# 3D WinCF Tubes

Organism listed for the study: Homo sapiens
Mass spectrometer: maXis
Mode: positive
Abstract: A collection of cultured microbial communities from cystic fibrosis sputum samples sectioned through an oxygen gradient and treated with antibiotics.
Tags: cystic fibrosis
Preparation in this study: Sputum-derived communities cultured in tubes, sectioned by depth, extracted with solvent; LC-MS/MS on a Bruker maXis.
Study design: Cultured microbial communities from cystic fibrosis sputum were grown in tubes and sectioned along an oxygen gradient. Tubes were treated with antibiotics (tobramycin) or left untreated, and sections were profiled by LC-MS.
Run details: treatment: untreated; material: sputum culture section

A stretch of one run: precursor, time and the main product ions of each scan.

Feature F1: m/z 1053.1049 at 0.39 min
No.;m/z;intensità
1;924.015;0.070
2;923.015;0.329
3;922.006;1.000
4;756.214;0.077
5;220.031;0.045
6;175.116;0.094
7;170.062;0.075
8;132.994;0.070
9;132.103;0.131
10;130.155;0.075

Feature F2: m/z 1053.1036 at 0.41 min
No.;m/z;intensità
1;923.013;0.288
2;922.155;0.067
3;922.010;1.000
4;783.247;0.069
5;718.864;0.069
6;222.034;0.067
7;175.117;0.103
8;136.060;0.066
9;130.164;0.066
10;129.057;0.070

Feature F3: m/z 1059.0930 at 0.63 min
No.;m/z;intensità
1;923.007;0.060
2;922.012;0.332
3;226.030;0.061
4;220.038;0.102
5;139.094;0.305
6;138.091;1.000
7;122.067;0.157
8;121.065;0.827
9;100.062;0.071
10;91.051;0.053

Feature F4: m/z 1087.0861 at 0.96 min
No.;m/z;intensità
1;924.005;0.060
2;923.017;0.305
3;922.007;1.000
4;756.027;0.066
5;210.047;0.071
6;204.045;0.049
7;188.071;0.064
8;175.110;0.058
9;166.084;0.352

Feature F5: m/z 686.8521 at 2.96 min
No.;m/z;intensità
1;686.850;0.319
2;585.273;0.258
3;584.264;0.520
4;535.276;0.286
5;396.193;0.210
6;319.140;0.222
7;299.150;0.271
8;286.139;1.000
9;189.087;0.456
10;155.083;0.377

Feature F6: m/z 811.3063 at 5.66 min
No.;m/z;intensità
1;599.149;0.114
2;441.676;0.125
3;426.141;0.328
4;425.138;1.000
5;415.161;0.122
6;411.193;0.114
7;410.160;0.136
8;405.834;0.151
9;184.075;0.225
10;140.063;0.111

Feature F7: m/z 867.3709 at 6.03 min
No.;m/z;intensità
1;647.914;0.069
2;566.159;0.066
3;455.166;0.077
4;454.172;0.259
5;453.218;0.098
6;453.168;1.000
7;453.113;0.067
8;437.192;0.223
9;437.122;0.065
10;283.038;0.074

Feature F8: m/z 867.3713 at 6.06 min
No.;m/z;intensità
1;471.175;0.038
2;455.168;0.163
3;454.173;0.295
4;453.166;1.000
5;453.079;0.040
6;438.195;0.043
7;437.199;0.092
8;424.960;0.041
9;175.128;0.038
10;100.919;0.040

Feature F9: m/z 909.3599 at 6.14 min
No.;m/z;intensità
1;866.033;0.139
2;578.538;0.119
3;563.151;0.111
4;521.164;0.121
5;499.165;0.181
6;495.154;0.228
7;438.201;0.230
8;437.197;1.000
9;106.970;0.128
10;84.051;0.151

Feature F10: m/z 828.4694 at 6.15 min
No.;m/z;intensità
1;616.596;0.129
2;438.191;0.255
3;437.193;1.000
4;382.718;0.144
5;319.242;0.124
6;314.131;0.168
7;311.013;0.135
8;184.073;0.135
9;175.030;0.175
10;82.948;0.171

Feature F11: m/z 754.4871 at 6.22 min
No.;m/z;intensità
1;538.334;0.124
2;438.195;0.313
3;437.191;1.000
4;387.845;0.128
5;358.170;0.128
6;328.825;0.116
7;312.157;0.114
8;201.025;0.114
9;184.075;0.545
10;104.048;0.158

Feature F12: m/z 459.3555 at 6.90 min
No.;m/z;intensità
1;459.356;1.000
2;417.232;0.101
3;412.319;0.095
4;343.321;0.116
5;341.202;0.104
6;284.894;0.126
7;266.885;0.108
8;222.185;0.103
9;202.114;0.103
10;189.165;0.104

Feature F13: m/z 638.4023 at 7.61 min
No.;m/z;intensità
1;638.402;0.157
2;518.028;0.116
3;497.359;0.127
4;465.073;0.130
5;185.078;0.180
6;184.116;0.121
7;184.074;1.000
8;170.077;0.114
9;125.000;0.176
10;54.957;0.146

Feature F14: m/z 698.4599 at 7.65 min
No.;m/z;intensità
1;664.450;0.116
2;550.359;0.102
3;284.911;0.085
4;252.153;0.079
5;222.088;0.221
6;185.077;0.127
7;184.073;1.000
8;150.046;0.085
9;134.997;0.080
10;89.058;0.096

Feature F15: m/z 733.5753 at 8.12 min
No.;m/z;intensità
1;666.488;0.134
2;592.540;0.280
3;591.534;0.271
4;590.558;0.125
5;589.531;0.206
6;507.477;0.108
7;335.294;0.110
8;264.274;0.197
9;184.074;1.000
10;146.074;0.139

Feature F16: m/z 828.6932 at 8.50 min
No.;m/z;intensità
1;811.681;0.202
2;689.665;0.216
3;631.623;0.377
4;577.532;0.200
5;552.500;0.230
6;551.502;0.258
7;264.267;0.255
8;247.241;0.223
9;185.075;0.363
10;184.074;1.000

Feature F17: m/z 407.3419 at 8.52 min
No.;m/z;intensità
1;407.341;1.000
2;264.263;0.060
3;225.077;0.057
4;196.098;0.064
5;195.122;0.067
6;195.093;0.055
7;182.086;0.102
8;135.120;0.063
9;119.084;0.058
10;111.086;0.058

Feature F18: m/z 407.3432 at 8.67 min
No.;m/z;intensità
1;407.342;1.000
2;333.262;0.063
3;317.157;0.070
4;311.290;0.059
5;185.077;0.057
6;182.082;0.172
7;163.155;0.057
8;148.087;0.071
9;130.972;0.071
10;120.095;0.060

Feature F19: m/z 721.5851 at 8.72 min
No.;m/z;intensità
1;666.481;0.223
2;580.538;0.165
3;579.534;0.313
4;578.522;0.373
5;577.516;0.527
6;542.496;0.128
7;539.430;0.118
8;239.239;0.134
9;185.078;0.107
10;184.073;1.000

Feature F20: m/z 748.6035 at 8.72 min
No.;m/z;intensità
1;605.550;0.236
2;604.531;0.102
3;603.553;0.082
4;451.109;0.066
5;238.925;0.064
6;185.074;0.097
7;184.073;1.000
8;104.109;0.066
9;97.098;0.072
10;79.057;0.081

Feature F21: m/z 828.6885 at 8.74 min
No.;m/z;intensità
1;810.682;0.156
2;690.665;0.165
3;645.496;0.150
4;630.623;0.370
5;578.526;0.158
6;551.506;0.228
7;314.279;0.204
8;264.269;0.292
9;252.266;0.152
10;184.073;1.000

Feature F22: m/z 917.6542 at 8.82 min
No.;m/z;intensità
1;917.652;0.569
2;915.493;0.526
3;780.542;1.000
4;725.565;0.811
5;523.385;0.543
6;375.245;0.500
7;262.951;0.629
8;252.134;0.586
9;184.076;0.552
10;122.123;0.535

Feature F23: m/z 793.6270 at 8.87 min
No.;m/z;intensità
1;738.467;0.234
2;651.525;0.256
3;606.553;0.254
4;605.554;0.309
5;406.299;0.198
6;250.177;0.832
7;236.162;0.242
8;221.175;0.595
9;185.075;0.479
10;184.073;1.000

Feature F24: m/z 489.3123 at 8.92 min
No.;m/z;intensità
1;489.314;1.000
2;363.168;0.101
3;342.309;0.076
4;341.313;0.074
5;314.177;0.079
6;308.107;0.084
7;307.115;0.089
8;142.094;0.079
9;109.099;0.087
10;97.082;0.074

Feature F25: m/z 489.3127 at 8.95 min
No.;m/z;intensità
1;489.314;1.000
2;390.280;0.130
3;364.181;0.126
4;363.170;0.283
5;307.102;0.189
6;251.046;0.151
7;243.107;0.144
8;210.179;0.130
9;209.138;0.137
10;201.047;0.189

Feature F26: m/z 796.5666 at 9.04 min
No.;m/z;intensità
1;794.610;0.262
2;741.547;0.168
3;740.481;0.157
4;738.507;0.166
5;738.463;0.141
6;737.480;0.377
7;616.491;0.162
8;613.481;0.174
9;264.268;0.151
10;184.074;1.000

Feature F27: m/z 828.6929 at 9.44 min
No.;m/z;intensità
1;825.572;0.150
2;810.669;0.262
3;764.490;0.150
4;648.630;0.172
5;647.529;0.137
6;631.614;0.231
7;630.620;0.150
8;577.510;0.162
9;264.267;0.419
10;184.075;1.000

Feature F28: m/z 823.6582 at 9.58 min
No.;m/z;intensità
1;507.361;0.073
2;465.351;0.076
3;442.338;0.085
4;441.336;0.144
5;425.327;0.083
6;424.327;0.311
7;423.383;0.079
8;423.324;1.000
9;185.075;0.097
10;184.073;0.397

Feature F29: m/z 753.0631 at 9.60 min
No.;m/z;intensità
1;750.545;0.239
2;736.492;0.311
3;694.514;0.258
4;576.575;0.266
5;465.343;0.269
6;353.267;0.277
7;233.176;0.460
8;184.074;1.000
9;175.130;0.766
10;117.091;0.431

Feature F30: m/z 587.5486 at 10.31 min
No.;m/z;intensità
1;587.549;1.000
2;551.523;0.077
3;545.357;0.108
4;532.741;0.062
5;399.286;0.061
6;346.981;0.070
7;314.281;0.109
8;173.140;0.067
9;161.817;0.066
10;95.093;0.070

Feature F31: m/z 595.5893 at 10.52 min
No.;m/z;intensità
1;341.364;0.156
2;337.358;0.158
3;328.344;0.299
4;327.339;0.290
5;327.208;0.174
6;311.314;0.353
7;310.310;1.000
8;309.323;0.248
9;210.194;0.154
10;185.080;0.158

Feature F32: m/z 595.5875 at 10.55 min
No.;m/z;intensità
1;565.385;0.127
2;492.557;0.198
3;341.210;0.127
4;327.337;0.213
5;311.312;0.388
6;310.311;1.000
7;309.322;0.200
8;240.264;0.121
9;149.132;0.129
10;149.093;0.121

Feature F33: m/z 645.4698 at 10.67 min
No.;m/z;intensità
1;645.467;1.000
2;643.441;0.160
3;467.355;0.103
4;333.214;0.195
5;314.285;0.118
6;313.268;0.121
7;167.098;0.117
8;165.123;0.103
9;133.085;0.101
10;110.066;0.101

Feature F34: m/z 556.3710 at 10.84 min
No.;m/z;intensità
1;554.561;1.000
2;387.180;0.700
3;284.292;0.689
4;264.264;0.722
5;239.146;0.745
6;195.102;0.867
7;157.118;0.722
8;146.095;0.678
9;111.044;0.711
10;87.044;0.678

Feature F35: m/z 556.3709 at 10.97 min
No.;m/z;intensità
1;553.329;0.586
2;536.543;0.586
3;489.133;0.577
4;307.162;0.567
5;282.313;1.000
6;237.177;0.596
7;229.124;0.586
8;205.105;0.606
9;172.113;0.635
10;87.049;0.567

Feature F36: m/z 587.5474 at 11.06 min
No.;m/z;intensità
1;587.553;1.000
2;321.292;0.136
3;310.309;0.124
4;261.210;0.124
5;220.222;0.122
6;193.050;0.120
7;174.148;0.130
8;165.162;0.122
9;139.075;0.140
10;91.056;0.153

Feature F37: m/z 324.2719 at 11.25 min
No.;m/z;intensità
1;324.271;1.000
2;298.133;0.097
3;233.028;0.107
4;185.094;0.092
5;175.075;0.092
6;145.090;0.092
7;119.084;0.094
8;114.020;0.091
9;112.021;0.210
10;99.015;0.109

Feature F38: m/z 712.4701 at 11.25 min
No.;m/z;intensità
1;710.622;0.268
2;641.508;0.396
3;475.292;0.446
4;419.232;0.614
5;363.173;1.000
6;307.105;0.474
7;221.153;0.254
8;193.157;0.728
9;165.091;0.389
10;151.112;0.282

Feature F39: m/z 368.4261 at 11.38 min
No.;m/z;intensità
1;368.428;1.000
2;329.197;0.186
3;324.324;0.162
4;236.113;0.144
5;223.203;0.178
6;184.885;0.157
7;181.081;0.165
8;147.039;0.131
9;147.013;0.139
10;137.059;0.206

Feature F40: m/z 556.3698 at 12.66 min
No.;m/z;intensità
1;554.564;1.000
2;487.342;0.400
3;469.998;0.339
4;424.325;0.367
5;276.234;0.350
6;255.280;0.383
7;237.137;0.361
8;171.082;0.355
9;167.091;0.378
10;113.056;0.372

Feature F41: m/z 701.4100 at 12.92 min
No.;m/z;intensità
1;701.408;0.169
2;661.014;0.117
3;493.333;0.110
4;355.070;0.167
5;223.099;0.110
6;215.145;0.116
7;185.079;0.105
8;184.114;0.103
9;184.074;1.000
10;86.095;0.112

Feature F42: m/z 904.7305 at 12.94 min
No.;m/z;intensità
1;665.468;0.299
2;664.456;0.210
3;663.453;0.383
4;607.388;0.231
5;243.954;0.214
6;243.291;0.438
7;242.285;1.000
8;241.106;0.253
9;233.172;0.270
10;87.046;0.239

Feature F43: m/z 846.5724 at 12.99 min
No.;m/z;intensità
1;780.565;0.977
2;617.526;0.908
3;299.058;0.747
4;297.310;0.770
5;203.128;1.000
6;203.096;0.816
7;201.028;0.782
8;183.104;0.793
9;180.139;0.782
10;145.091;0.931

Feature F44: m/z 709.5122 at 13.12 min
No.;m/z;intensità
1;664.451;0.218
2;663.456;0.679
3;609.393;0.215
4;608.391;0.369
5;607.388;0.808
6;552.331;0.309
7;551.327;1.000
8;496.271;0.224
9;495.263;0.384
10;184.073;0.196
